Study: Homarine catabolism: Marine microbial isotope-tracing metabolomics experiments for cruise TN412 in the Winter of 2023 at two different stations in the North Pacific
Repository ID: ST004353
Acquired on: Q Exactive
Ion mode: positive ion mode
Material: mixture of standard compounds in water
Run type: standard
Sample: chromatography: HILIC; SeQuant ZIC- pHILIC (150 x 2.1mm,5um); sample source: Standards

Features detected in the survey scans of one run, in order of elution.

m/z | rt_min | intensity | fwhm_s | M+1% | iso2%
83.038 | 24.10 | 1.4e5 | 7 | - | -
98.991 | 24.10 | 5.8e4 | 6 | - | -
98.978 | 24.10 | 3.6e4 | 20 | - | -
88.024 | 24.12 | 7.7e4 | 8 | - | -
130.098 | 24.13 | 3.9e4 | 29 | - | -
127.075 | 24.13 | 3.5e4 | 9 | - | -
119.082 | 24.15 | 2.2e5 | 17 | - | -
77.039 | 24.15 | 1.4e5 | 10 | - | -
103.051 | 24.15 | 1.1e5 | 58 | - | -
94.546 | 24.15 | 9.8e4 | 15 | - | -
252.931 | 24.18 | 3.5e4 | 26 | - | -
98.991 | 24.20 | 8.2e4 | 7 | - | -
171.124 | 24.21 | 4.0e4 | 28 | - | -
143.011 | 24.21 | 3.6e4 | 7 | - | -
132.066 | 24.21 | 3.2e4 | 14 | - | -
117.066 | 24.23 | 8.4e4 | 51 | - | -
137.984 | 24.23 | 7.4e4 | 16 | - | -
96.958 | 24.24 | 3.0e5 | 13 | - | -
130.061 | 24.24 | 6.5e4 | 46 | - | -
64.017 | 24.24 | 3.9e4 | 9 | - | -
83.038 | 24.26 | 1.5e5 | 11 | - | -
62.982 | 24.27 | 1.8e5 | 11 | - | -
124.004 | 24.27 | 1.0e5 | 15 | - | -
94.546 | 24.27 | 9.0e4 | 16 | - | -
88.076 | 24.29 | 2.9e5 | 21 | - | -
245.935 | 24.30 | 3.9e4 | 25 | - | -
101.071 | 24.32 | 3.3e5 | 33 | - | -
126.103 | 24.32 | 1.6e5 | 10 | - | -
117.066 | 24.32 | 9.6e4 | 18 | - | -
98.991 | 24.32 | 9.5e4 | 9 | - | -
139.098 | 24.32 | 4.9e4 | 14 | - | -
268.894 | 24.32 | 3.2e4 | 19 | - | -
120.973 | 24.33 | 2.9e5 | 29 | - | -
116.989 | 24.33 | 1.3e5 | 8 | - | -
130.098 | 24.33 | 5.4e4 | 10 | - | -
127.075 | 24.33 | 3.7e4 | 7 | - | -
124.004 | 24.35 | 1.2e5 | 8 | - | -
88.024 | 24.35 | 8.1e4 | 13 | - | -
138.066 | 24.37 | 8.2e4 | 61 | - | -
83.536 | 24.38 | 1.9e5 | 81 | - | -
116.002 | 24.40 | 3.1e5 | 20 | - | -
62.025 | 24.40 | 3.5e4 | 9 | - | -
137.984 | 24.41 | 8.5e4 | 33 | - | -
236.897 | 24.41 | 4.4e4 | 20 | - | -
230.949 | 24.41 | 3.2e4 | 30 | - | -
98.991 | 24.43 | 9.5e4 | 11 | - | -
127.075 | 24.43 | 4.0e4 | 11 | - | -
91.543 | 24.44 | 1.9e5 | 89 | - | -
83.038 | 24.44 | 1.5e5 | 15 | - | -
124.004 | 24.46 | 9.5e4 | 6 | - | -
94.546 | 24.46 | 8.0e4 | 27 | - | -
156.946 | 24.47 | 3.2e4 | 36 | - | -
88.076 | 24.50 | 3.3e5 | 18 | - | -
83.038 | 24.52 | 1.4e5 | 6 | - | -
88.024 | 24.55 | 7.2e4 | 4 | - | -
170.925 | 24.57 | 4.0e4 | 29 | - | -
116.989 | 24.58 | 1.4e5 | 12 | - | -
111.092 | 24.58 | 1.2e5 | 34 | - | -
206.934 | 24.58 | 3.3e4 | 21 | - | -
153.077 | 24.58 | 3.1e4 | 57 | - | -
144.113 | 24.58 | 3.0e4 | 8 | - | -
98.991 | 24.60 | 7.5e4 | 5 | - | -
241.019 | 24.60 | 3.3e4 | 16 | - | -
157.086 | 24.60 | 3.2e4 | 34 | - | -
97.077 | 24.61 | 1.5e5 | 66 | - | -
127.075 | 24.61 | 3.6e4 | 16 | - | -
120.973 | 24.63 | 2.5e5 | 8 | - | -
137.082 | 24.63 | 8.4e4 | 17 | - | -
83.038 | 24.64 | 1.3e5 | 9 | - | -
120.024 | 24.64 | 7.0e4 | 6 | - | -
90.056 | 24.66 | 7.9e4 | 45 | - | -
88.024 | 24.66 | 6.8e4 | 6 | - | -
141.077 | 24.66 | 3.4e4 | 9 | - | -
171.102 | 24.67 | 3.2e4 | 93 | - | -
215.972 | 24.69 | 3.9e4 | 62 | - | -
87.056 | 24.75 | 1.9e5 | 60 | - | -
88.024 | 24.75 | 7.0e4 | 7 | - | -
102.055 | 24.76 | 7.3e4 | 62 | - | -
100.087 | 24.78 | 2.3e5 | 5 | - | -
76.040 | 24.78 | 2.0e5 | 30 | - | -
141.114 | 24.78 | 1.9e5 | 4 | - | -
83.536 | 24.78 | 1.5e5 | 12 | - | -
116.082 | 24.78 | 8.4e4 | 16 | - | -
115.087 | 24.78 | 6.7e4 | 16 | - | -
71.061 | 24.78 | 6.2e4 | 4 | - | -
109.076 | 24.78 | 5.7e4 | 26 | - | -
99.092 | 24.78 | 4.0e4 | 28 | - | -
127.075 | 24.78 | 3.5e4 | 16 | - | -
145.097 | 24.78 | 3.5e4 | 23 | - | -
142.061 | 24.79 | 6.6e4 | 82 | - | -
124.051 | 24.79 | 4.1e4 | 89 | - | -
185.154 | 24.81 | 3.1e4 | 5 | - | -
92.542 | 24.86 | 3.4e4 | 36 | - | -
126.103 | 24.89 | 1.9e5 | 29 | - | -
98.991 | 24.90 | 9.3e4 | 16 | - | -
117.103 | 24.90 | 6.6e4 | 31 | - | -
158.093 | 24.90 | 3.0e4 | 13 | - | -
194.940 | 24.93 | 3.6e4 | 26 | - | -
